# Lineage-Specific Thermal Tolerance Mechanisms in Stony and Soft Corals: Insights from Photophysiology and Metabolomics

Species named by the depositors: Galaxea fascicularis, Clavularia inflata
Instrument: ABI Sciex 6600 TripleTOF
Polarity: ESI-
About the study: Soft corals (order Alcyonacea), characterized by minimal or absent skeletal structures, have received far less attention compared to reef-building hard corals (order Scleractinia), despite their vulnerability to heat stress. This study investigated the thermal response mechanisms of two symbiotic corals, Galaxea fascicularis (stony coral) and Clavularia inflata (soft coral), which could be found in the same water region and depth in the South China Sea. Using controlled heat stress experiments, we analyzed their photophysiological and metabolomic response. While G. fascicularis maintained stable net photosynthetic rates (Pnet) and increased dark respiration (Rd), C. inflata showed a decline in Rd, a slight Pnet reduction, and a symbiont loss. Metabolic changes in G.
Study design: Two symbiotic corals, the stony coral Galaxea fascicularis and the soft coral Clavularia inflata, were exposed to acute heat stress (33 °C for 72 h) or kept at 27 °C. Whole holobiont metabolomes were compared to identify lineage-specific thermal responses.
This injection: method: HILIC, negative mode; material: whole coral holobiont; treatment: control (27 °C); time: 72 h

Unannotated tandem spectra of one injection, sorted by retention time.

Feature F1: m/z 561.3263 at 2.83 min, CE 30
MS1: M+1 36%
mz: [196.0383, 436.2809, 509.3488, 515.2883, 523.2667, 525.2602, 525.4413]
intensity: [5, 100, 4, 12, 3, 7, 3]

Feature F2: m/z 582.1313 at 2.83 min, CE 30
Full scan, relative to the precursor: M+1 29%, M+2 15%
mz: [44.0139, 57.9760, 86.0232, 101.0184, 120.0101, 124.0403, 127.9804, 129.0117, 139.0181, 158.0255, 159.0557, 162.9988, 173.0009, 206.9902, 239.0831, 272.0595, 283.0741, 283.2682, 284.1009, 337.1213, 364.1337, 408.1104, 408.1285, 495.1530, 508.3240, 511.1254, 532.3256, 582.1260]
intensity: [3, 7, 3, 9, 4, 100, 3, 65, 4, 66, 6, 3, 82, 20, 3, 4, 13, 5, 2, 10, 3, 14, 27, 15, 16, 7, 6, 14]

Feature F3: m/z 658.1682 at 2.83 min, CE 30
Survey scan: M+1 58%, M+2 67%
mz: [518.1776, 519.2035, 520.1856, 546.1763, 548.1864, 572.1414, 578.1834, 578.2083, 590.1457, 590.1771, 620.1530, 622.1168, 622.1752, 622.1942, 622.3093]
intensity: [18, 6, 21, 100, 31, 6, 27, 36, 34, 97, 16, 7, 16, 39, 7]

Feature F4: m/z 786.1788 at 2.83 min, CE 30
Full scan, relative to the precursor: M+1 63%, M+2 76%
mz: [637.1769, 674.1332, 750.1992, 750.2275]
intensity: [3, 39, 100, 11]

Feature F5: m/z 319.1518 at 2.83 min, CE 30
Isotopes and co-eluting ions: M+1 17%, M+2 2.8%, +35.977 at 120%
mz: [41.9977, 112.0866, 257.9510]
intensity: [61, 100, 76]

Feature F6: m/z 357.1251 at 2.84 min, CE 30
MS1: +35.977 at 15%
mz: [41.0150, 41.9994, 87.9682, 105.0435, 112.0928, 113.0267, 123.9462, 125.9501, 140.9700, 144.9766, 155.0916, 208.1182, 302.9225]
intensity: [17, 22, 3, 39, 16, 13, 3, 26, 22, 19, 38, 100, 46]

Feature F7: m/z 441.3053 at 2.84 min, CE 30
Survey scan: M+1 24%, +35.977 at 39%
mz: [116.0746, 129.1031, 130.0885, 162.0295, 196.0351, 228.1663, 229.1541, 235.0496, 284.2334, 370.2215, 384.2354, 397.3203, 436.2724, 441.3045]
intensity: [16, 7, 5, 5, 5, 8, 2, 11, 5, 8, 8, 3, 29, 100]

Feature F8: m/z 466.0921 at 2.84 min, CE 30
mz: [94.0303, 112.0399, 131.0160, 140.0092, 168.0087, 180.0105, 197.0390, 197.9688, 200.0296, 219.0221, 219.0803, 228.0249, 247.0130, 261.0865, 266.0678, 275.0442, 279.0882, 279.1036, 344.0691, 344.0803, 353.0699, 356.2598, 368.2498, 386.2696, 400.2355, 430.2228, 430.2509, 430.2969]
intensity: [14, 4, 9, 4, 3, 6, 5, 4, 4, 15, 8, 5, 7, 4, 6, 10, 4, 13, 10, 3, 8, 3, 25, 4, 37, 6, 100, 11]

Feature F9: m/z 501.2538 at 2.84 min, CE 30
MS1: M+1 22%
mz: [74.0305, 99.0174, 169.0938, 173.0574, 187.1075, 197.0888, 213.0872, 213.1054, 300.2022, 322.1711, 326.1555, 326.1872, 339.1961, 367.2224, 379.1622, 383.1771, 383.1917, 383.2077, 385.2540, 411.1930, 413.2344, 457.2271, 501.2512]
intensity: [4, 5, 15, 12, 4, 15, 13, 2, 16, 8, 22, 6, 27, 9, 6, 9, 35, 6, 9, 9, 31, 100, 43]

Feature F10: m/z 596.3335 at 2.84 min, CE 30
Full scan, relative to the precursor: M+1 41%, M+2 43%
mz: [218.1035, 236.1198, 283.2391, 327.2277, 546.3386, 569.3304]
intensity: [5, 3, 13, 100, 31, 3]

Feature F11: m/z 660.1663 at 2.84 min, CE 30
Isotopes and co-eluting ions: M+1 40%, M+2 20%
mz: [197.9649, 327.2322, 461.9870, 490.4933, 518.1728, 546.1873, 548.1831, 578.1959, 590.1498, 592.1600, 622.1465, 622.1933, 660.1757]
intensity: [12, 6, 7, 11, 4, 28, 20, 31, 4, 19, 13, 38, 100]

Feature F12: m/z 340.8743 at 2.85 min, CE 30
mz: [128.8929]
intensity: [100]

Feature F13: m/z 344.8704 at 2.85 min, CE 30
mz: [59.0160, 132.8860, 149.0371, 154.0493, 198.0410]
intensity: [70, 88, 62, 13, 100]

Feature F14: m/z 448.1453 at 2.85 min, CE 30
mz: [196.0190, 197.9651, 412.2026]
intensity: [83, 100, 48]

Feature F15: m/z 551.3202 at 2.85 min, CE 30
mz: [142.9780, 195.9723, 390.1545]
intensity: [45, 27, 100]

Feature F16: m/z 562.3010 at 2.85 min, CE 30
mz: [78.9564, 421.2649, 436.2770, 437.2774, 437.2986, 510.3481, 516.2885, 524.2495, 526.2510, 526.3533]
intensity: [3, 33, 27, 100, 47, 43, 72, 73, 58, 29]

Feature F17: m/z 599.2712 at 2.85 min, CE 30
mz: [236.1198, 283.2475, 284.2537, 327.2312, 328.2336, 329.2511, 527.2880, 527.3058, 547.3345, 547.3575, 549.3602, 549.3948, 563.2768, 563.3039, 572.3079]
intensity: [7, 31, 15, 66, 100, 20, 8, 3, 35, 21, 10, 8, 26, 8, 13]

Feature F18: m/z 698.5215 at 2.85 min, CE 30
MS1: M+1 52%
mz: [328.2371, 573.3104, 698.5233]
intensity: [2, 2, 100]

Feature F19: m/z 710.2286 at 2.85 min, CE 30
mz: [144.8711, 148.8658, 658.2498, 660.3940, 698.5308]
intensity: [5, 5, 5, 100, 27]

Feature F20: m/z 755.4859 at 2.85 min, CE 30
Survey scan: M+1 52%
mz: [614.4044, 614.4435, 717.4388]
intensity: [41, 100, 22]

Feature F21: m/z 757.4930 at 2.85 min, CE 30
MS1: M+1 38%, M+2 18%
mz: [614.4559, 616.4268, 719.4700]
intensity: [100, 47, 6]

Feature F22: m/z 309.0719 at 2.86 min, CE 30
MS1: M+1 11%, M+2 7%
mz: [41.9988, 99.0189, 114.0195, 130.0853, 134.0597, 141.0974, 144.0430, 147.0347, 155.0777, 160.0400, 162.0571, 169.0970, 199.0648, 213.0912, 241.0847]
intensity: [9, 28, 24, 19, 52, 27, 67, 58, 70, 92, 100, 77, 24, 57, 26]

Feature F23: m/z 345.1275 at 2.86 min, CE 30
mz: [59.0152, 109.0147, 124.0393, 130.8828, 132.8879, 139.0236, 156.0658, 198.0377, 198.0456, 224.9453]
intensity: [7, 30, 21, 98, 44, 17, 59, 100, 27, 28]

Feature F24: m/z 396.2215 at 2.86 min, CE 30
mz: [130.0877, 325.2161, 360.1921, 369.2185]
intensity: [8, 34, 21, 100]

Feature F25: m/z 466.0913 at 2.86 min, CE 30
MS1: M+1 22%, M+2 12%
mz: [94.0295, 142.9751, 150.0066, 161.0139, 168.0406, 197.9748, 211.0578, 219.0235, 228.0312, 247.0113, 279.1055, 304.9856, 343.2165, 368.2438, 368.2543, 400.2414, 430.2558]
intensity: [3, 2, 4, 3, 3, 2, 4, 5, 3, 4, 4, 4, 9, 6, 11, 55, 100]

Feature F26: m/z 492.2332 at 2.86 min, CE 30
mz: [108.9136, 120.0467, 140.0102, 140.9745, 142.9730, 146.0643, 156.1017, 178.9465, 195.9715, 196.0343, 210.1488, 233.1642, 250.9666, 252.9741, 254.1417, 277.1464, 295.2857, 303.9743, 305.9753, 407.9967, 448.2599]
intensity: [7, 36, 23, 31, 23, 31, 16, 35, 14, 100, 42, 20, 51, 31, 41, 32, 22, 23, 11, 52, 14]

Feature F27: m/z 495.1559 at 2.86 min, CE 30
mz: [197.9581, 209.0898, 235.0536, 281.2392, 459.2683, 468.2854, 492.3336]
intensity: [12, 100, 7, 15, 14, 23, 19]

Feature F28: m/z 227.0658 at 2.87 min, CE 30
mz: [99.0067, 112.9843]
intensity: [100, 36]

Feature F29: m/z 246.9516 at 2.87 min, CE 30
mz: [70.9441, 124.0167, 138.9162, 211.0528]
intensity: [23, 46, 89, 100]

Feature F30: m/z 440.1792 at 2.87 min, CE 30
mz: [250.9718, 369.2118, 413.2377]
intensity: [14, 100, 12]

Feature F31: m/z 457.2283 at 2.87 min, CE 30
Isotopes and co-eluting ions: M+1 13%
mz: [130.0902, 341.0154]
intensity: [100, 54]

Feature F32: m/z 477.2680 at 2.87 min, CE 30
mz: [73.0300, 78.9588, 113.0238, 129.0998, 130.0878, 153.0031, 205.0645, 227.1990, 249.0580, 360.1578, 370.2206, 375.2389, 441.2769, 441.3012, 441.3174, 477.2619]
intensity: [8, 12, 12, 16, 5, 8, 16, 47, 7, 4, 33, 7, 14, 72, 48, 100]

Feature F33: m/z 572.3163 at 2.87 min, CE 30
mz: [142.9697, 193.9743, 283.2704, 301.2076, 303.2294, 308.0101, 500.2415, 520.3802, 522.3456, 522.3947, 536.2228, 536.2651, 536.2862]
intensity: [3, 15, 4, 37, 18, 9, 18, 36, 24, 100, 18, 18, 12]

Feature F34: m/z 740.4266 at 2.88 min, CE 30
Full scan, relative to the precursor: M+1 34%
mz: [463.3580, 465.3640, 465.3794, 546.3348, 596.3456, 666.4429, 688.2274, 688.4225, 688.4497, 688.5293, 690.4253, 690.4474, 690.4749]
intensity: [12, 6, 3, 5, 16, 4, 4, 100, 6, 9, 38, 23, 15]

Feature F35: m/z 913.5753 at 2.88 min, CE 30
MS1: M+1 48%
mz: [688.4244, 913.5787]
intensity: [1, 100]

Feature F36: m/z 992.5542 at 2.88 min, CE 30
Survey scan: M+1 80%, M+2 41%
mz: [913.5743, 913.6116, 992.5596]
intensity: [3, 1, 100]

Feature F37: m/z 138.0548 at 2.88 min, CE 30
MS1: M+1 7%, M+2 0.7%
mz: [45.9943]
intensity: [100]

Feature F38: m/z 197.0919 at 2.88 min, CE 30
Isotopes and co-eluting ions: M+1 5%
mz: [59.0151]
intensity: [100]

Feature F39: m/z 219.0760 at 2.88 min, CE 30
mz: [42.0359, 59.0125, 86.0238, 93.0334, 119.0482, 131.0355, 132.0446, 133.0538, 144.0380, 146.0607, 147.0689, 148.0744, 175.0522]
intensity: [3, 3, 18, 16, 30, 2, 6, 10, 5, 28, 53, 100, 6]

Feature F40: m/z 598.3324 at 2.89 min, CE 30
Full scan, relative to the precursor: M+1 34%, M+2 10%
mz: [218.1014, 236.1124, 283.2412, 327.2305, 328.2296, 329.2425, 546.3387, 548.3440]
intensity: [5, 3, 21, 100, 5, 9, 46, 9]

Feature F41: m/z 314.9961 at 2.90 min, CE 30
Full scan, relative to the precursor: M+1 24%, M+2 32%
mz: [121.9253, 208.0206, 243.9934, 255.2281, 258.9181]
intensity: [10, 77, 90, 57, 100]

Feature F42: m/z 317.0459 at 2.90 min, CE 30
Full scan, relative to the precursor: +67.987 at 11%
mz: [83.0188, 146.8678, 245.9975]
intensity: [15, 39, 100]

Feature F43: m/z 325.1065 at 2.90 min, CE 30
mz: [112.0406, 138.9587]
intensity: [67, 100]

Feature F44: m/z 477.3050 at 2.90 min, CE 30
mz: [130.0866, 153.0053, 237.0698, 239.2473, 375.2273, 393.2219, 405.1577, 441.2999, 477.3087]
intensity: [3, 9, 10, 4, 8, 6, 2, 20, 100]

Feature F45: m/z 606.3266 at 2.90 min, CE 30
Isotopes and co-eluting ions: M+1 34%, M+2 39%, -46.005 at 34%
mz: [287.2760, 329.2455, 331.2605, 463.9942, 492.3320, 520.3186, 554.2966, 554.3204, 556.3357, 556.4171]
intensity: [3, 3, 97, 3, 7, 2, 3, 6, 100, 4]

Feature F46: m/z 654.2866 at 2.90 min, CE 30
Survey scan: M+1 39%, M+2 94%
mz: [92.9267, 130.8900, 146.8618, 604.2729, 618.1730]
intensity: [100, 16, 23, 58, 84]

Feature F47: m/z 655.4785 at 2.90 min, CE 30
mz: [92.9272, 131.8826, 140.0153, 605.2821, 619.1812, 619.2073, 620.1575, 655.4810]
intensity: [5, 1, 3, 3, 2, 3, 3, 100]

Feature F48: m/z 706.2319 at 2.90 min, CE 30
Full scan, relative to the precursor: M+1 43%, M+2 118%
mz: [144.8657, 310.0442, 455.2561, 581.3265, 618.1951, 620.2391, 620.2650, 620.2836, 655.5009, 656.2536]
intensity: [83, 24, 11, 9, 3, 5, 43, 10, 7, 100]

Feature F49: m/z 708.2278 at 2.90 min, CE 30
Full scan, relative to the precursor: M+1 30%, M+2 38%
mz: [144.8739, 146.8645, 312.0414, 620.2488, 622.2429, 622.2701, 622.2849, 656.2214, 656.2462, 658.2231, 658.2612, 672.5359]
intensity: [14, 100, 10, 19, 19, 14, 5, 14, 19, 41, 15, 10]

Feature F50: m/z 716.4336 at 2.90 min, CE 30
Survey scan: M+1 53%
mz: [94.9216, 441.3571, 658.4929, 664.4330, 664.4684, 666.4185, 666.4482, 716.4288]
intensity: [4, 4, 22, 84, 7, 17, 100, 3]

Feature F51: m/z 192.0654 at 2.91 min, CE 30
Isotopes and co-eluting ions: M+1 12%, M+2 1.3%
mz: [147.0685]
intensity: [100]
